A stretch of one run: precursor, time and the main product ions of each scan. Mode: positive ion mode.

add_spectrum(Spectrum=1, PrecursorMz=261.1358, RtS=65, mass_to_charge=np.array([132.0981, 195.0508, 84.0417, 126.0937, 243.1369, 238.0922, 227.1538, 160.9841, 156.0884, 189.0728, 151.0728, 115.0857, 143.1007, 102.0589]), h=np.array([100.0, 98.6, 94.6, 91.9, 90.5, 87.9, 85.1, 83.8, 81.1, 81.1, 77.0, 74.3, 70.3, 68.9]))

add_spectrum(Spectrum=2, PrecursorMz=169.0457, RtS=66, mass_to_charge=np.array([169.0454, 160.0646, 149.0175, 158.0514, 137.0358, 114.0431, 146.0261, 151.0092, 136.0718, 135.0511, 159.0527, 84.9571, 135.0742, 105.0709]), h=np.array([100.0, 31.9, 31.5, 30.6, 28.1, 27.7, 27.2, 23.4, 22.6, 21.3, 21.3, 20.0, 17.4, 16.6]))

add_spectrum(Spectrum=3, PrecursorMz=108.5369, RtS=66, mass_to_charge=np.array([99.0034, 105.0363, 98.9836, 100.0366, 86.9975]), h=np.array([100.0, 74.7, 70.4, 56.3, 18.3]))

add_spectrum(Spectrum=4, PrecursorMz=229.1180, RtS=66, mass_to_charge=np.array([229.1156, 183.1118, 170.1426, 221.0443, 114.9918, 212.0930, 211.0751, 211.1059, 119.0950, 169.0404, 149.0709, 123.1620, 213.1626, 137.0986]), h=np.array([100.0, 81.4, 78.3, 78.3, 67.0, 67.0, 62.9, 61.8, 59.8, 58.8, 57.7, 54.6, 53.6, 52.6]))

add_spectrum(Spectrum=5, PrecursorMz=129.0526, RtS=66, mass_to_charge=np.array([114.0388, 126.0504, 97.0157, 117.0452, 127.0082, 118.0429, 129.0529, 105.0424, 101.0571, 83.0496, 111.0820, 111.0546, 87.0235, 113.9582]), h=np.array([100.0, 89.0, 68.4, 57.4, 56.6, 46.3, 41.2, 39.0, 37.5, 36.8, 36.0, 35.3, 28.7, 28.7]))

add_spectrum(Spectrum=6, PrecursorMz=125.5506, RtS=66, mass_to_charge=np.array([81.0670, 98.0307, 107.0876, 115.0558, 108.0897, 109.0570, 97.0980, 107.9678, 103.1421]), h=np.array([100.0, 56.2, 52.6, 48.2, 47.4, 43.8, 41.2, 29.0, 22.8]))

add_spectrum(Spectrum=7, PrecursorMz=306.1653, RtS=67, mass_to_charge=np.array([147.0712, 306.1690, 132.0967, 289.0008, 111.0757, 132.0924, 103.0532, 173.1337, 217.0870, 185.1570, 304.1184, 289.1712, 271.0512, 242.1117]), h=np.array([100.0, 91.3, 80.3, 76.5, 74.1, 74.1, 72.8, 71.6, 70.4, 66.7, 66.7, 64.2, 63.0, 60.5]))

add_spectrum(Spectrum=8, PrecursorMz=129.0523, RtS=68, mass_to_charge=np.array([111.0455, 115.0408, 101.0691, 129.0513, 102.0567, 105.0398, 126.0422, 118.0560, 101.0558, 110.0223, 115.1048]), h=np.array([100.0, 67.2, 58.2, 55.8, 51.7, 47.5, 46.7, 45.9, 43.4, 42.6, 32.0]))

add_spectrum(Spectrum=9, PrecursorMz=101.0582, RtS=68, mass_to_charge=np.array([88.0184]), h=np.array([100.0]))

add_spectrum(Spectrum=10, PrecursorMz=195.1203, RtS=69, mass_to_charge=np.array([136.0772, 89.0578, 195.1234, 134.0620, 140.9544, 111.0193, 153.0535, 135.0495, 117.0883, 176.9540, 162.0527, 152.0787, 172.0696, 118.0410]), h=np.array([100.0, 98.3, 93.5, 64.7, 62.3, 54.9, 54.9, 52.4, 50.0, 50.0, 49.2, 48.4, 48.4, 47.5]))

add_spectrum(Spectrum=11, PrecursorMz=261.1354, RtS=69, mass_to_charge=np.array([261.1365, 132.1015, 237.0536, 243.1328, 155.0718, 202.7575, 159.0905, 198.1102, 130.0462, 167.9846, 199.0832, 197.1218, 229.0272, 219.0511]), h=np.array([100.0, 40.7, 35.7, 30.3, 27.9, 23.9, 22.9, 22.9, 22.1, 21.4, 21.4, 21.1, 21.1, 20.4]))

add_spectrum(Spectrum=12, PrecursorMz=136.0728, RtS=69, mass_to_charge=np.array([136.0712, 117.0410, 109.0301, 127.0666, 98.9877, 126.0401, 115.0111, 133.0305, 98.0111, 131.9026, 130.1142, 91.0543, 98.0623]), h=np.array([100.0, 48.0, 44.1, 40.7, 30.5, 29.9, 29.4, 28.8, 28.2, 28.2, 27.1, 24.9, 8.5]))

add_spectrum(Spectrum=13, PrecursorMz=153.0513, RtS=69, mass_to_charge=np.array([135.0962, 87.0273, 148.0268, 130.0122, 109.0343, 97.0511, 153.0495, 110.0725, 111.9702, 140.0378, 148.1139, 134.0114, 137.0732]), h=np.array([100.0, 71.2, 68.5, 64.0, 60.4, 57.7, 57.7, 56.7, 51.4, 51.4, 49.6, 34.2, 29.7]))

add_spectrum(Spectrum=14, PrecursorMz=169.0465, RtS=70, mass_to_charge=np.array([169.0449, 138.0314, 109.1028, 111.0423, 160.0497, 159.0679, 157.0361, 128.0229, 150.0459, 131.0023, 149.9339, 109.0675, 142.0871, 124.0418]), h=np.array([100.0, 38.8, 37.3, 36.2, 35.7, 34.7, 33.7, 32.6, 31.6, 31.1, 31.1, 30.6, 26.0, 25.0]))

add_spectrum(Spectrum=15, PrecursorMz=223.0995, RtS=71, mass_to_charge=np.array([120.0794, 177.1014, 112.0459, 206.0847, 115.0516, 159.9717, 139.9226, 159.1281, 170.9918, 198.9626, 178.0820, 223.0968, 86.0933, 206.1257]), h=np.array([100.0, 42.7, 42.1, 37.2, 36.6, 36.6, 36.0, 34.8, 34.8, 32.9, 29.3, 29.3, 28.7, 28.1]))

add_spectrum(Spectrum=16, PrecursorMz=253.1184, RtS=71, mass_to_charge=np.array([235.1139, 166.0875, 253.1163, 179.0465, 235.2451, 219.2247, 221.0268, 215.0506, 154.0733, 234.1761, 209.0959, 229.1115, 236.2065, 192.0943]), h=np.array([100.0, 69.9, 66.3, 47.6, 44.6, 41.6, 41.6, 41.0, 39.8, 38.5, 36.7, 34.9, 33.7, 33.1]))

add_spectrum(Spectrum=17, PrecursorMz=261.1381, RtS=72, mass_to_charge=np.array([261.1358, 244.1206, 198.1035, 220.0702, 133.0257, 172.0669, 186.0806, 199.0775, 112.0458, 86.0972, 136.0672, 217.0842, 143.1078, 243.1491]), h=np.array([100.0, 20.4, 19.9, 19.9, 18.8, 18.8, 18.2, 18.0, 17.4, 17.1, 16.8, 16.3, 16.0, 16.0]))

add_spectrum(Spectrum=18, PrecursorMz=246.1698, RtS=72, mass_to_charge=np.array([246.1714, 201.1303, 183.0290, 238.1014, 166.9272, 143.1126, 184.1225, 217.1135, 211.0955, 205.8431, 97.0667, 167.0608, 85.0310, 187.0092]), h=np.array([100.0, 94.6, 80.7, 76.4, 70.9, 67.7, 67.7, 67.7, 65.6, 64.5, 62.4, 61.3, 60.2, 60.2]))

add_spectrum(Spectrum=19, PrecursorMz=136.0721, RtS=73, mass_to_charge=np.array([136.0716, 126.0444, 124.0194, 112.9861, 110.9772, 113.9581, 106.9929, 133.0555]), h=np.array([100.0, 15.5, 15.1, 11.0, 10.6, 8.6, 7.4, 2.8]))

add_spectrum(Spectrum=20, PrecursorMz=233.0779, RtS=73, mass_to_charge=np.array([233.0799, 202.0784, 95.0501, 198.0380, 146.0404, 155.0765, 217.1002, 173.0852, 209.0438, 214.8987, 208.9720, 146.9908, 164.0298, 192.9766]), h=np.array([100.0, 50.3, 45.8, 44.4, 38.6, 38.6, 32.0, 30.7, 30.7, 29.4, 26.1, 23.5, 20.9, 19.6]))

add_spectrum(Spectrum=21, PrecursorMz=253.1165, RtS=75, mass_to_charge=np.array([253.1134, 139.0524, 173.0749, 230.0029, 155.0098, 225.1329, 207.0227, 167.0916, 213.9500, 224.0038, 140.0613, 225.9927, 231.0774, 246.1060]), h=np.array([100.0, 38.9, 29.6, 25.1, 23.9, 22.3, 21.9, 21.5, 20.6, 20.6, 20.2, 20.2, 19.4, 19.4]))

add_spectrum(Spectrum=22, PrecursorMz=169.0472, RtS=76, mass_to_charge=np.array([169.0482, 146.0431, 111.0257, 151.0143, 138.0362, 111.0822, 135.0421, 149.9633, 107.0857, 151.0754, 125.0557, 143.9940, 152.0616, 158.1217]), h=np.array([100.0, 45.8, 44.2, 42.5, 36.5, 33.7, 32.6, 32.6, 32.1, 23.8, 23.2, 22.7, 11.0, 7.7]))

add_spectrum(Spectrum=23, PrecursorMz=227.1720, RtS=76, mass_to_charge=np.array([114.0898, 183.1094, 115.0880, 118.0879, 198.0721, 138.0829, 151.0723, 169.0391, 209.1436, 127.1137, 184.0877, 130.0463, 183.1490, 209.0702]), h=np.array([100.0, 92.1, 36.4, 35.5, 35.5, 32.4, 32.0, 31.6, 30.7, 29.8, 29.8, 29.0, 28.5, 28.5]))

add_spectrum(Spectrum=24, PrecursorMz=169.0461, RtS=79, mass_to_charge=np.array([169.0470, 150.0850, 142.0659, 107.0466, 150.0217, 124.1149, 149.9632, 93.0340, 128.0747, 125.9911, 114.0453, 126.8516, 151.0729]), h=np.array([100.0, 50.7, 45.7, 40.6, 40.6, 38.4, 36.2, 34.1, 31.9, 24.6, 21.0, 14.5, 14.5]))

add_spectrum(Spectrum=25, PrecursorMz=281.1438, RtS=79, mass_to_charge=np.array([169.0459, 163.1504, 247.2333, 121.0338, 136.0733, 164.0632, 112.0501, 159.1958, 281.1478, 237.0537, 233.0611, 262.0103, 259.9935, 230.0513]), h=np.array([100.0, 89.8, 76.5, 75.5, 71.4, 68.4, 65.3, 62.3, 61.2, 58.2, 57.1, 56.1, 53.1, 50.0]))

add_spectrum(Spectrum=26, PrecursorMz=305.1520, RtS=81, mass_to_charge=np.array([305.1516, 217.0727, 179.0546, 146.0811, 106.0473, 263.0714, 277.0309, 303.1351, 301.0689, 260.1537, 227.0850, 111.1241, 186.1160, 172.0591]), h=np.array([100.0, 39.1, 35.6, 27.3, 26.9, 26.9, 24.1, 23.7, 22.9, 22.5, 22.1, 20.9, 20.6, 19.8]))

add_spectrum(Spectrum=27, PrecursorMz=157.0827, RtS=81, mass_to_charge=np.array([157.0835, 139.0750, 110.8623, 126.0424, 130.0009, 130.0689, 139.0000, 95.0891, 97.0648, 124.0529, 97.0785, 132.0374, 147.0201, 116.9744]), h=np.array([100.0, 18.9, 16.4, 16.4, 16.0, 15.3, 13.9, 13.7, 12.8, 12.8, 11.9, 11.9, 11.9, 10.7]))

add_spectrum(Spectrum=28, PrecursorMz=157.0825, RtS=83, mass_to_charge=np.array([157.0825, 124.0483, 147.0295, 111.0776, 121.0292, 119.9426, 129.0167, 126.0623, 141.0888, 99.0845, 128.1083, 114.0877, 112.9735, 137.1615]), h=np.array([100.0, 10.9, 10.4, 10.0, 9.1, 8.2, 8.2, 7.6, 7.6, 7.2, 6.0, 5.5, 3.9, 3.6]))

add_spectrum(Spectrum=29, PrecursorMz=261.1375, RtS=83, mass_to_charge=np.array([132.0978, 191.0211, 241.1013, 221.1478, 198.0018, 151.1044, 189.1185, 238.1534, 171.0306, 188.0571, 199.0606, 206.0256, 244.1203, 76.0411]), h=np.array([100.0, 81.0, 69.4, 64.8, 64.0, 63.0, 56.7, 54.9, 54.0, 51.3, 50.4, 50.4, 50.4, 48.7]))

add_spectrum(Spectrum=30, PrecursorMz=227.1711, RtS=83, mass_to_charge=np.array([183.1100, 114.0900, 118.0819, 155.1212, 161.9640, 167.1070, 130.0325, 100.1062, 174.0963, 209.1590, 103.0512, 185.0246, 183.0235, 116.0644]), h=np.array([100.0, 88.9, 86.7, 57.8, 51.9, 50.4, 48.9, 47.4, 45.9, 44.4, 43.7, 43.7, 43.0, 42.2]))

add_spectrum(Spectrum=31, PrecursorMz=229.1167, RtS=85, mass_to_charge=np.array([229.1147, 183.1108, 86.0947, 107.0466, 84.0477, 153.0658, 116.0733, 174.0729, 106.9438, 115.0885, 204.9651, 211.1038, 181.1434, 93.0320]), h=np.array([100.0, 82.8, 66.4, 66.4, 63.9, 62.3, 57.4, 54.1, 53.3, 50.8, 49.2, 49.2, 48.4, 46.7]))

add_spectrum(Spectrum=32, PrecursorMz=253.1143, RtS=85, mass_to_charge=np.array([235.1060, 166.0876, 253.1168, 188.0850, 167.0147, 103.0534, 167.0815, 180.0881, 120.0756, 207.1173, 236.0508, 209.0586, 169.1228, 201.0938]), h=np.array([100.0, 94.9, 63.6, 61.0, 58.5, 55.1, 55.1, 52.5, 51.7, 48.3, 48.3, 47.5, 44.9, 44.1]))

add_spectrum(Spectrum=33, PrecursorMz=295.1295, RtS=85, mass_to_charge=np.array([183.0981, 295.1274, 278.1006, 184.1065, 114.0933, 203.0606, 170.0236, 166.0874, 86.1007, 279.0994, 240.1057, 251.1590, 115.0815, 140.0496]), h=np.array([100.0, 41.5, 36.9, 36.1, 32.4, 31.5, 28.2, 27.4, 26.6, 26.6, 25.3, 24.5, 23.7, 23.2]))

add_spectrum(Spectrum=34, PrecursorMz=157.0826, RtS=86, mass_to_charge=np.array([157.0838, 111.0781, 146.0312, 124.0508, 151.0168, 130.0622, 95.0834]), h=np.array([100.0, 22.7, 21.5, 18.7, 13.7, 12.8, 8.4]))

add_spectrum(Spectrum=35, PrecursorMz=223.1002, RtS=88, mass_to_charge=np.array([120.0801, 166.0847, 128.0704, 177.1063, 141.9618, 172.0882, 200.0271, 178.0905, 136.0803, 139.9604, 198.9517, 180.1284, 187.0395, 160.9667]), h=np.array([100.0, 60.2, 32.3, 31.7, 30.1, 28.5, 28.5, 28.0, 26.3, 24.2, 23.1, 22.6, 22.0, 18.8]))

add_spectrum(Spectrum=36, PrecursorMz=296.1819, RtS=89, mass_to_charge=np.array([183.0986, 166.0908, 137.1386, 138.1391, 280.2001, 143.0201, 254.9720, 114.0986, 95.0524, 237.0754, 262.9962, 185.0817, 125.1047, 181.0768]), h=np.array([100.0, 49.0, 45.8, 38.9, 38.9, 37.9, 37.4, 33.7, 32.1, 31.6, 31.1, 30.5, 29.0, 28.4]))

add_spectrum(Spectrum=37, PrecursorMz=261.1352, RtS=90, mass_to_charge=np.array([261.1340, 188.0704, 132.1038, 239.0845, 180.0911, 143.1087, 215.1385, 245.0878, 246.1440, 165.0707, 198.1097, 90.0632, 114.0922, 173.0936]), h=np.array([100.0, 21.7, 15.4, 14.6, 14.1, 13.7, 13.5, 13.5, 12.6, 11.3, 11.3, 10.9, 10.9, 10.9]))

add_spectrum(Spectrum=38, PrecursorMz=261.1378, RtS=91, mass_to_charge=np.array([132.0981, 153.0266, 199.7853, 191.0902, 215.0887, 95.1027, 130.0486, 247.0741, 237.0727, 86.0955, 143.1033, 217.0740, 233.0765, 140.0592]), h=np.array([100.0, 47.7, 46.4, 44.5, 43.1, 40.5, 39.9, 39.9, 38.6, 37.9, 37.3, 36.0, 36.0, 35.3]))

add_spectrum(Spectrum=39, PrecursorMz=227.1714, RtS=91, mass_to_charge=np.array([114.0903, 123.0829, 211.1064, 118.0800, 195.0705, 169.0841, 182.0919, 208.0913, 225.0736, 167.0744, 185.0113, 186.9633, 204.2522, 184.9708]), h=np.array([100.0, 47.3, 47.3, 43.2, 40.5, 39.2, 39.2, 38.5, 38.5, 36.5, 35.1, 35.1, 35.1, 34.5]))

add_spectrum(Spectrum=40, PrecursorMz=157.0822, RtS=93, mass_to_charge=np.array([157.0829, 111.0822, 99.0490, 133.0443, 155.0719, 94.0645, 129.0981, 141.0861, 137.0313, 112.0396, 115.9575, 145.9806, 109.1070]), h=np.array([100.0, 26.1, 22.7, 20.0, 19.7, 18.4, 17.6, 16.8, 16.5, 16.0, 13.6, 12.8, 10.7]))

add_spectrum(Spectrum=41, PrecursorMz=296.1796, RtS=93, mass_to_charge=np.array([183.0982, 136.0696, 123.0519, 283.8519, 276.1118, 139.0526, 257.0975, 279.1386, 239.1886, 161.1027, 163.0437, 165.1701, 202.0873, 120.0833]), h=np.array([100.0, 33.9, 26.3, 26.0, 23.5, 23.1, 22.4, 22.4, 22.0, 21.3, 20.9, 20.9, 20.9, 20.6]))

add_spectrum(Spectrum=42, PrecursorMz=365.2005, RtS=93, mass_to_charge=np.array([188.0727, 205.0986, 350.2003, 323.2021, 337.1989, 143.1079, 246.1436, 110.0725, 251.0865, 189.0756, 187.7876, 302.1461, 331.0869, 107.0836]), h=np.array([100.0, 99.5, 56.7, 37.8, 36.8, 36.2, 33.5, 31.9, 30.8, 30.3, 29.7, 29.2, 29.2, 27.6]))

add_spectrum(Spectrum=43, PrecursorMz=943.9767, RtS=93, mass_to_charge=np.array([133.0971, 210.9657, 453.4946, 387.4688, 267.0573, 189.0701, 809.9636, 905.0745, 501.0871, 347.1158, 265.1505, 545.1527, 288.0707, 386.8704]), h=np.array([100.0, 97.3, 90.4, 87.7, 85.0, 75.3, 74.0, 69.9, 68.5, 65.7, 63.0, 60.3, 58.9, 58.9]))

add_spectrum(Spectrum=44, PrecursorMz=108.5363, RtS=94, mass_to_charge=np.array([95.0116, 87.0031, 83.0099, 88.0223]), h=np.array([100.0, 96.7, 91.7, 76.7]))

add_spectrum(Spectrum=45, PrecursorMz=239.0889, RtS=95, mass_to_charge=np.array([239.0867, 133.0833, 81.0689, 127.1091, 132.9365, 146.9935, 197.0688, 216.0593, 197.0158, 108.0691, 121.0971, 170.0439, 227.1358, 163.0767]), h=np.array([100.0, 84.8, 48.3, 44.4, 42.4, 41.1, 41.1, 41.1, 38.4, 37.7, 37.7, 35.8, 35.1, 33.8]))

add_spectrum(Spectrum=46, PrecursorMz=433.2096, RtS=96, mass_to_charge=np.array([205.0967, 188.0680, 228.1045, 350.2150, 279.1623, 306.0423, 177.1179, 250.1580, 98.0544, 241.9790, 257.1293, 223.0410, 147.0706, 115.0537]), h=np.array([100.0, 41.9, 21.2, 19.4, 18.0, 16.7, 16.2, 15.6, 15.4, 14.9, 14.3, 13.5, 13.3, 13.0]))

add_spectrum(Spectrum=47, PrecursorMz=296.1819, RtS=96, mass_to_charge=np.array([183.0966, 145.0789, 86.0933, 257.2434, 211.0291, 242.9571, 275.0392, 240.1087, 277.1267, 229.0482, 164.0937, 272.7133, 97.0589, 182.9134]), h=np.array([100.0, 34.8, 32.8, 31.4, 30.4, 30.4, 30.4, 28.9, 28.4, 27.9, 27.4, 27.4, 26.5, 26.5]))

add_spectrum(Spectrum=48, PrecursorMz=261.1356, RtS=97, mass_to_charge=np.array([132.0984, 132.1127, 130.0481, 184.1197, 214.1476, 99.0390, 253.0777, 204.1182, 217.0940, 86.0951, 87.0995, 160.0772, 125.1022, 216.0923]), h=np.array([100.0, 96.8, 88.4, 88.4, 77.9, 69.4, 67.3, 66.3, 66.3, 65.3, 64.2, 63.2, 62.1, 62.1]))

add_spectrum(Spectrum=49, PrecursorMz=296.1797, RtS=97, mass_to_charge=np.array([183.0995, 139.0516, 239.2406, 80.9436, 165.0805, 251.9815, 119.0451, 166.0804, 176.9088, 185.0704, 186.0832, 120.0798, 133.0625, 235.1015]), h=np.array([100.0, 58.6, 27.4, 24.4, 24.4, 24.4, 23.3, 23.3, 23.3, 22.6, 22.6, 21.1, 20.7, 20.3]))

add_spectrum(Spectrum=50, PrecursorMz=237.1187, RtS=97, mass_to_charge=np.array([163.0587, 205.0993, 114.0898, 175.0760, 103.0532, 207.0197, 119.0039, 181.1057, 184.9893, 198.0409, 197.0937, 203.0903, 203.1453, 205.8059]), h=np.array([100.0, 81.4, 77.9, 77.9, 71.0, 69.8, 68.6, 67.4, 65.1, 60.5, 55.8, 52.3, 52.3, 52.3]))

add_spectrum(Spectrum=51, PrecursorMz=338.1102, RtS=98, mass_to_charge=np.array([223.0867, 205.0947, 225.1082, 227.1805, 220.0199, 227.0741, 301.0236, 152.9967, 315.0377, 321.1321, 191.1144, 195.0145, 322.1660, 246.0435]), h=np.array([100.0, 88.6, 52.6, 40.6, 38.9, 35.4, 34.9, 33.7, 33.2, 33.2, 32.6, 32.6, 32.6, 32.0]))

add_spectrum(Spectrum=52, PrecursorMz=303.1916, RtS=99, mass_to_charge=np.array([144.0750, 110.0558, 116.0859, 173.0619, 161.0194, 151.0582, 125.0890, 147.1140, 227.0669, 115.0900, 265.0630, 283.0218, 137.0538, 221.0859]), h=np.array([100.0, 96.1, 92.2, 92.2, 90.9, 89.6, 81.8, 81.8, 81.8, 77.9, 74.0, 74.0, 72.7, 71.4]))

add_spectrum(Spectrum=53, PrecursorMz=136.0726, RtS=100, mass_to_charge=np.array([136.0712, 89.0623, 126.0380, 86.0971, 124.0485, 118.0713, 115.9661]), h=np.array([100.0, 19.5, 14.2, 13.2, 12.2, 11.4, 4.5]))

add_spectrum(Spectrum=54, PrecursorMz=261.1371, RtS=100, mass_to_charge=np.array([261.1339, 132.1037, 86.0942, 244.1165, 173.0820, 144.0823, 162.0807, 243.1247, 142.0470, 115.0901, 150.1264, 126.1072, 227.1360, 116.0732]), h=np.array([100.0, 27.2, 23.6, 21.9, 17.9, 14.8, 14.8, 13.9, 12.7, 12.2, 12.2, 12.0, 11.6, 10.6]))

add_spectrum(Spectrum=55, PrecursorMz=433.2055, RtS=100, mass_to_charge=np.array([205.0949, 188.0691, 206.1011, 146.0583, 249.0465, 258.0931, 189.0730, 91.0525, 377.1766, 205.1424, 256.1137, 151.0730, 188.1011, 215.9817]), h=np.array([100.0, 45.5, 30.5, 21.1, 14.6, 14.3, 14.1, 13.6, 13.6, 13.4, 13.4, 13.1, 12.9, 12.4]))

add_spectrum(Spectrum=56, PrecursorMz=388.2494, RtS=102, mass_to_charge=np.array([205.0941, 167.0713, 160.0548, 294.1452, 289.0906, 240.1489, 315.0594, 326.0172, 236.0447, 133.0765, 107.0898, 363.1333, 177.0810, 224.0963]), h=np.array([100.0, 47.5, 46.2, 44.9, 44.3, 41.8, 41.8, 40.5, 39.2, 38.6, 38.0, 38.0, 37.4, 36.7]))

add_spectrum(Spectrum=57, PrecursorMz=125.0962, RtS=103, mass_to_charge=np.array([125.0982, 123.0387, 102.9727]), h=np.array([100.0, 53.1, 50.0]))

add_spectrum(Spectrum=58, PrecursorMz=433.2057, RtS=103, mass_to_charge=np.array([205.0978, 188.0674, 206.1259, 267.1970, 399.0902, 184.1182, 206.0972, 225.1092, 397.1942, 251.0960, 323.1344, 326.8109, 175.0000, 330.0966]), h=np.array([100.0, 70.1, 28.7, 27.6, 26.4, 26.0, 24.5, 24.1, 23.0, 22.2, 22.2, 22.2, 21.8, 21.8]))

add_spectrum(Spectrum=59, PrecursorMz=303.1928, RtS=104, mass_to_charge=np.array([243.0131, 239.1180, 116.0701, 172.0636, 102.0856, 249.1469, 263.9091, 130.0508, 137.0577, 115.0853, 115.1029, 287.0965, 288.1956, 143.1080]), h=np.array([100.0, 96.5, 87.4, 80.5, 79.3, 79.3, 75.9, 74.7, 73.6, 72.4, 71.2, 71.2, 71.2, 65.5]))

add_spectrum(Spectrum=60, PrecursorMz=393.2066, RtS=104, mass_to_charge=np.array([393.2073, 167.0430, 188.0696, 233.0683, 199.0607, 114.0963, 195.0371, 111.1409, 199.0661, 204.1129, 217.0171, 149.0275, 330.1906, 355.1956]), h=np.array([100.0, 28.9, 28.9, 28.9, 27.7, 27.3, 26.9, 26.5, 26.1, 26.1, 26.1, 24.1, 24.1, 24.1]))

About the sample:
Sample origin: Homo sapiens
Instrument: maXis
Study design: Forensic study of skin chemistry from swabs of volunteers' hands (fingers and palm) and of their personal objects such as phones, keys and wallets. Samples come from many healthy volunteers, analysed by LC-MS/MS.
Extract: ethanol-water (1:1)
Material: skin swab, pinky finger
Method: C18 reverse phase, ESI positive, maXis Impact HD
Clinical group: healthy
Data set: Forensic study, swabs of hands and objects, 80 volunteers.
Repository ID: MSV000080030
